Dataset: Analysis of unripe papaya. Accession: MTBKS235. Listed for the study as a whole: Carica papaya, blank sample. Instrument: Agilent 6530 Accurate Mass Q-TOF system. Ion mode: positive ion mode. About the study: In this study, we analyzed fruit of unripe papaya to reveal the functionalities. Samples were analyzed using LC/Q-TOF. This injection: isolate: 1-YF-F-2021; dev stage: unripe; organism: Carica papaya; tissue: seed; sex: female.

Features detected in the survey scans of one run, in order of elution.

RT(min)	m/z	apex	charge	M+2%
2.77	143.006	1.8e3	-	-
2.77	314.111	3.0e3	-	-
2.78	128.951	1.5e3	-	-
2.78	153.032	1.4e3	-	-
2.79	337.157	3.0e3	-	-
2.79	246.138	1.2e3	-	-
2.80	122.963	1.8e3	-	-
2.80	313.113	1.7e3	-	-
2.80	152.043	1.7e3	-	-
2.80	222.062	1.3e3	-	-
2.81	162.074	2.8e3	-	-
2.82	158.152	1.3e3	-	-
2.82	147.027	1.3e3	-	-
2.84	409.179	2.8e3	-	-
2.84	111.008	2.5e3	-	-
2.84	168.049	2.9e3	-	-
2.84	130.966	1.7e3	-	-
2.84	266.122	1.4e3	-	-
2.85	180.086	1.5e3	-	-
2.85	198.094	1.2e3	-	-
2.86	295.108	1.3e3	-	-
2.87	140.955	1.4e3	-	-
2.87	256.028	1.9e3	-	-
2.87	182.981	1.9e3	-	-
2.87	296.109	1.7e3	-	-
2.88	147.026	1.8e3	-	-
2.89	139.001	2.6e3	-	-
2.89	175.108	1.5e3	-	-
2.89	287.978	2.4e3	-	-
2.89	261.009	1.5e3	-	-
2.90	175.022	3.8e3	-	-
2.90	145.046	1.3e3	-	-
2.90	250.037	1.3e3	-	-
2.91	193.038	3.4e3	-	-
2.91	215.136	1.6e3	-	-
2.91	160.106	1.4e3	-	-
2.92	153.064	1.9e3	-	-
2.92	245.146	1.6e3	-	-
2.92	532.182	1.6e3	-	-
2.92	304.059	1.3e3	-	-
2.92	239.052	3.6e3	-	-
2.92	322.098	2.3e3	-	-
2.92	379.167	2.2e3	-	-
2.92	157.010	1.8e3	-	-
2.92	215.132	1.3e3	-	-
2.92	286.043	2.1e3	-	-
2.92	297.036	1.9e3	-	-
2.93	200.051	3.0e3	-	-
2.93	313.014	2.6e3	-	-
2.93	431.207	2.4e3	1	-
2.93	141.034	2.4e3	-	-
2.93	281.062	2.3e3	-	-
2.93	328.119	2.3e3	-	-
2.93	358.152	1.7e3	-	-
2.93	161.547	1.5e3	-	-
2.93	175.112	1.3e3	-	-
2.93	167.996	1.2e3	-	-
2.93	218.136	3.8e3	-	-
2.93	410.102	3.6e3	-	-
2.93	246.146	3.3e3	-	-
2.93	205.554	2.8e3	-	-
2.93	166.060	2.5e3	-	-
2.93	193.042	2.2e3	-	-
2.93	334.158	1.8e3	-	-
2.93	290.148	1.5e3	-	-
2.93	85.044	1.5e3	-	-
2.93	199.026	1.4e3	-	-
2.93	102.054	1.3e3	-	-
2.93	270.577	1.3e3	-	-
2.93	362.145	1.2e3	-	-
2.94	166.121	2.8e3	-	-
2.94	327.117	2.7e3	-	-
2.94	357.162	2.5e3	-	-
2.94	119.048	2.5e3	-	-
2.94	137.072	2.2e3	-	-
2.94	270.154	1.9e3	-	-
2.94	442.060	1.7e3	-	-
2.94	367.169	1.6e3	-	-
2.94	470.126	1.6e3	-	-
2.94	456.122	1.5e3	-	-
2.94	445.174	1.4e3	-	-
2.94	211.059	1.4e3	-	-
2.94	319.159	1.3e3	-	-
2.94	456.204	1.3e3	-	-
2.94	162.069	1.5e3	-	-
2.94	153.056	1.4e3	-	-
2.94	258.134	3.4e3	-	-
2.94	409.182	3.3e3	-	-
2.94	205.116	2.8e3	-	-
2.94	287.122	2.5e3	-	-
2.94	322.102	2.3e3	-	-
2.94	134.080	2.2e3	-	-
2.94	395.198	2.1e3	-	-
2.94	278.146	1.7e3	-	-
2.94	304.158	1.5e3	-	-
2.94	124.027	1.5e3	-	-
2.94	224.995	1.3e3	-	-
2.94	288.064	1.3e3	-	-
2.94	359.024	1.3e3	-	-
2.94	322.178	1.2e3	-	-
2.94	376.174	1.2e3	-	-
2.94	450.247	1.2e3	-	-
2.95	248.142	2.2e3	-	-
2.95	206.100	2.0e3	-	-
2.96	218.065	1.6e3	-	-
2.96	59.049	1.2e3	-	-
2.96	311.128	1.3e3	-	-
2.97	420.148	1.2e3	-	-
2.97	321.080	2.1e3	-	-
2.98	189.122	3.8e3	-	-
2.98	452.175	1.6e3	-	-
2.99	200.071	1.4e3	-	-
2.99	128.948	1.2e3	-	-
2.99	261.103	1.7e3	-	-
3.00	175.106	2.0e3	-	-
3.00	186.074	1.7e3	-	-
3.01	291.116	1.9e3	-	-
3.01	344.130	1.7e3	-	-
3.01	112.008	1.4e3	-	-
3.01	230.145	1.6e3	-	-
3.02	288.199	3.5e3	-	-
3.02	186.072	1.6e3	-	-
3.03	128.952	1.5e3	-	-
3.04	130.963	1.2e3	-	-
3.05	156.137	3.4e3	1	-
3.05	136.067	1.2e3	-	-
3.05	202.999	1.9e3	-	-
3.06	144.064	2.0e3	-	-
3.06	230.153	2.0e3	-	-
3.07	230.156	2.1e3	-	-
3.08	140.955	1.3e3	-	-
3.09	202.998	1.5e3	-	-
3.10	210.146	1.8e3	-	-
3.11	152.035	1.3e3	-	-
3.11	130.966	1.5e3	-	-
3.12	182.979	1.6e3	-	-
3.12	253.117	1.2e3	-	-
3.13	261.141	2.2e3	-	-
3.16	129.019	1.5e3	-	-
3.19	343.179	2.1e3	-	-
3.19	247.127	1.5e3	-	-
3.19	200.072	1.4e3	-	-
3.19	151.094	2.6e3	-	-
3.19	217.116	1.5e3	-	-
3.21	180.086	2.0e3	-	-
3.22	203.137	3.6e3	-	-
3.22	200.075	1.7e3	-	-
3.23	156.979	1.5e3	-	-
3.24	213.980	1.8e3	-	-
3.24	182.028	3.2e3	-	-
3.24	130.965	1.6e3	-	-
3.26	189.121	2.1e3	-	-
3.28	140.954	1.4e3	-	-
3.28	202.998	1.6e3	-	-
3.31	133.061	1.9e3	-	-
3.31	122.963	2.3e3	-	-
3.31	348.127	1.6e3	-	-
3.32	229.161	2.7e3	-	-
3.33	152.036	1.3e3	-	-
3.33	145.047	1.3e3	-	-
3.33	298.112	1.2e3	-	-
3.36	185.064	1.3e3	-	-
3.37	128.949	1.2e3	-	-
3.37	130.080	1.3e3	-	-
3.41	138.053	1.4e3	-	-
3.43	261.142	2.9e3	-	-
3.43	182.979	1.8e3	-	-
3.44	146.079	2.4e3	-	-
3.44	130.965	1.7e3	-	-
3.46	86.059	1.2e3	-	-
3.47	152.035	1.3e3	-	-
3.48	215.137	1.9e3	-	-
3.50	282.117	1.7e3	-	-
3.50	202.998	1.5e3	-	-
3.50	217.017	1.2e3	-	-
3.52	355.084	1.5e3	-	-
3.53	309.096	2.0e3	-	-
3.53	138.053	1.2e3	-	-
3.53	305.140	3.0e3	-	-
3.53	133.062	1.3e3	-	-
3.53	96.961	1.7e3	-	-
3.55	130.081	1.3e3	-	-
3.57	203.137	2.3e3	-	-
3.58	128.954	1.3e3	-	-
3.59	143.000	2.5e3	-	-
3.59	182.978	1.6e3	-	-
3.63	128.025	1.3e3	-	-
3.63	189.121	2.0e3	-	-
3.65	175.974	1.3e3	-	-
3.66	140.955	1.3e3	-	-
3.67	152.034	1.2e3	-	-
3.69	202.999	1.6e3	-	-
3.70	182.975	1.5e3	-	-
3.74	185.063	1.3e3	-	-
3.76	158.002	2.0e3	-	-
3.77	171.028	1.8e3	-	-
3.79	152.037	1.4e3	-	-
3.79	147.074	1.3e3	-	-
3.82	252.123	2.6e3	-	-
3.82	182.981	1.6e3	-	-
3.86	252.121	3.0e3	-	-
3.86	202.997	1.3e3	-	-
3.87	271.136	2.6e3	-	-
3.87	182.973	1.2e3	-	-
3.87	175.974	1.2e3	-	-
3.87	130.965	1.9e3	-	-
3.88	158.002	2.1e3	-	-
3.88	147.075	1.3e3	-	-
3.89	129.021	1.4e3	-	-
3.90	84.044	2.3e3	-	-
3.90	128.951	1.6e3	-	-
3.93	130.047	1.2e3	-	-
3.96	252.122	1.3e3	-	-
3.99	128.951	1.5e3	-	-
4.02	303.069	1.5e3	-	-
4.04	252.120	1.3e3	-	-
4.04	182.978	1.7e3	-	-
4.11	223.987	1.6e3	-	-
4.14	199.105	1.3e3	-	-
4.14	158.000	2.1e3	-	-
4.17	252.122	1.2e3	-	-
4.18	130.083	1.5e3	-	-
4.19	182.977	1.5e3	-	-
4.21	143.000	2.7e3	-	-
4.23	180.136	2.0e3	-	-
4.24	153.948	1.5e3	-	-
4.25	130.966	1.7e3	-	-
4.25	228.158	1.2e3	-	-
4.25	175.975	1.3e3	-	-
4.25	140.955	1.2e3	-	-
4.26	128.024	1.4e3	-	-
4.28	147.076	1.3e3	-	-
4.29	129.020	1.2e3	-	-
4.30	153.946	1.2e3	-	-
4.35	130.966	1.8e3	-	-
4.36	153.948	1.2e3	-	-
4.40	175.974	1.2e3	-	-
4.41	217.152	3.1e3	-	-
4.41	152.035	1.7e3	-	-
4.42	130.085	1.2e3	-	-
4.42	128.951	1.4e3	-	-
4.43	303.069	2.1e3	-	-
4.44	270.132	3.5e3	-	-
4.45	223.987	1.5e3	-	-
4.45	151.949	2.3e3	-	-
4.48	223.986	1.3e3	-	-
4.50	153.948	1.3e3	-	-
4.51	145.048	2.3e3	-	-
4.55	228.158	2.9e3	-	-
4.55	182.976	1.6e3	-	-
4.56	129.020	1.3e3	-	-
4.57	128.951	1.3e3	-	-
4.58	152.035	1.6e3	-	-
4.59	175.977	1.2e3	-	-
4.68	175.975	1.3e3	-	-
4.68	158.001	2.4e3	-	-
4.68	128.025	1.3e3	-	-
4.73	310.128	3.1e3	-	-
4.75	128.952	1.4e3	-	-
4.75	182.979	1.6e3	-	-
4.77	270.132	3.1e3	-	-
4.77	329.141	2.2e3	-	-
4.77	130.965	1.9e3	-	-
4.78	153.947	1.3e3	-	-
4.80	128.024	1.5e3	-	-
4.80	310.126	3.2e3	-	-
4.83	152.035	1.5e3	-	-
4.87	204.030	1.3e3	-	-
4.87	121.032	1.3e3	-	-
4.88	128.950	1.4e3	-	-
4.88	318.117	1.5e3	-	-
4.89	182.976	1.7e3	-	-
4.89	199.041	1.2e3	-	-
4.91	121.028	1.8e3	-	-
4.91	170.028	1.3e3	-	-
4.92	186.956	1.3e3	-	-
4.92	385.040	1.5e3	-	-
4.92	182.979	1.7e3	-	-
4.93	153.036	1.3e3	-	-
4.94	370.067	1.4e3	-	-
4.94	143.002	2.4e3	-	-
4.94	182.546	1.5e3	-	-
4.94	223.986	1.2e3	-	-
4.96	122.963	1.7e3	-	-
4.97	182.975	1.3e3	-	-
5.01	272.185	1.2e3	-	-
5.02	182.979	1.8e3	-	-
5.05	129.020	1.4e3	-	-
5.06	182.975	1.3e3	-	-
5.09	128.950	1.3e3	-	-
5.12	153.031	1.5e3	-	-
5.14	272.183	2.5e3	1	-
5.15	229.160	2.1e3	-	-
5.19	223.987	1.2e3	-	-
5.22	128.950	1.6e3	-	-
5.24	153.032	1.2e3	-	-
5.26	329.139	1.3e3	-	-
5.33	128.951	1.5e3	-	-
5.35	153.948	1.7e3	-	-
5.36	195.121	1.6e3	-	-
5.38	182.978	1.9e3	-	-
5.38	223.988	1.3e3	-	-
5.38	175.977	1.3e3	-	-
5.40	158.001	1.9e3	-	-
5.41	250.119	1.7e3	-	-
5.41	195.124	1.5e3	-	-
5.43	310.127	1.3e3	-	-
5.44	130.965	2.1e3	-	-
5.46	250.115	1.7e3	-	-
5.46	149.057	1.5e3	-	-
5.46	131.049	1.9e3	-	-
5.47	120.167	1.7e3	-	-
5.48	168.086	2.0e3	-	-
5.48	144.064	1.4e3	-	-
5.50	149.055	1.7e3	-	-
5.51	182.978	1.7e3	-	-
5.51	129.020	1.4e3	-	-
5.52	131.046	2.5e3	-	-
5.53	149.059	1.7e3	-	-
5.55	131.049	1.6e3	-	-
5.61	128.951	1.4e3	-	-
5.63	182.980	1.8e3	-	-
5.65	152.035	1.5e3	-	-
5.67	180.136	1.2e3	-	-
5.70	175.975	1.2e3	-	-
5.70	232.978	1.2e3	-	-
5.71	223.986	1.4e3	-	-
5.73	153.032	1.2e3	-	-
5.73	182.978	1.8e3	-	-
5.81	129.021	1.2e3	-	-
5.82	182.980	1.7e3	-	-
5.84	152.036	1.5e3	-	-
5.85	153.032	1.2e3	-	-
5.85	128.951	1.4e3	-	-
5.91	182.979	1.6e3	-	-
5.92	128.952	1.2e3	-	-
6.03	153.032	1.3e3	-	-
6.05	129.020	1.5e3	-	-
6.06	223.987	1.6e3	-	-
6.12	182.977	1.8e3	-	-
6.12	152.034	1.4e3	-	-
6.12	232.979	1.2e3	-	-
6.14	272.186	1.2e3	-	-
6.16	272.183	1.3e3	-	-
6.18	182.975	1.7e3	-	-
6.18	128.027	1.4e3	-	-
6.19	158.001	2.3e3	-	-
6.20	129.019	1.2e3	-	-
6.21	175.975	1.3e3	-	-
6.24	152.034	1.3e3	-	-
6.27	182.979	1.6e3	-	-
6.28	152.037	1.2e3	-	-
6.28	203.137	1.2e3	-	-
6.29	223.987	1.4e3	-	-
6.32	152.035	1.4e3	-	-
6.37	158.000	2.0e3	-	-
6.37	182.980	1.7e3	-	-
6.38	158.002	2.0e3	-	-
6.43	130.965	2.0e3	-	-
6.48	182.978	1.8e3	-	-
6.48	129.021	1.5e3	-	-
6.48	128.950	1.4e3	-	-
6.51	153.032	1.2e3	-	-
6.55	152.036	1.5e3	-	-
6.57	143.000	2.7e3	-	-
6.58	140.954	1.3e3	-	-
6.59	186.958	1.2e3	-	-
6.60	182.979	1.7e3	-	-
6.61	182.977	1.5e3	-	-
6.65	151.950	1.5e3	-	-
6.68	158.001	1.9e3	-	-
6.70	182.980	2.1e3	-	-
6.70	153.948	1.5e3	-	-
6.73	128.951	1.5e3	-	-
6.74	153.950	1.3e3	-	-
6.74	182.977	1.8e3	-	-
6.76	232.977	1.3e3	-	-
6.81	140.955	1.4e3	-	-
6.81	158.000	1.8e3	-	-
6.84	153.032	1.3e3	-	-
6.93	128.024	1.6e3	-	-
6.94	219.132	2.2e3	-	-
6.96	129.020	1.5e3	-	-
6.97	223.987	1.4e3	-	-
6.99	153.949	1.6e3	-	-
7.02	182.980	1.8e3	-	-
7.02	128.950	1.5e3	-	-
7.04	128.027	1.2e3	-	-
7.05	68.982	1.4e3	-	-
7.05	128.025	1.2e3	-	-
7.06	170.038	1.5e3	-	-
7.06	334.111	1.5e3	-	-
7.06	232.979	1.3e3	-	-
7.06	152.035	1.5e3	-	-
7.07	133.066	1.3e3	-	-
7.08	140.955	1.3e3	-	-
7.12	182.977	1.7e3	-	-
7.12	161.025	1.3e3	-	-
7.14	385.059	1.2e3	-	-
7.14	334.113	1.9e3	-	-
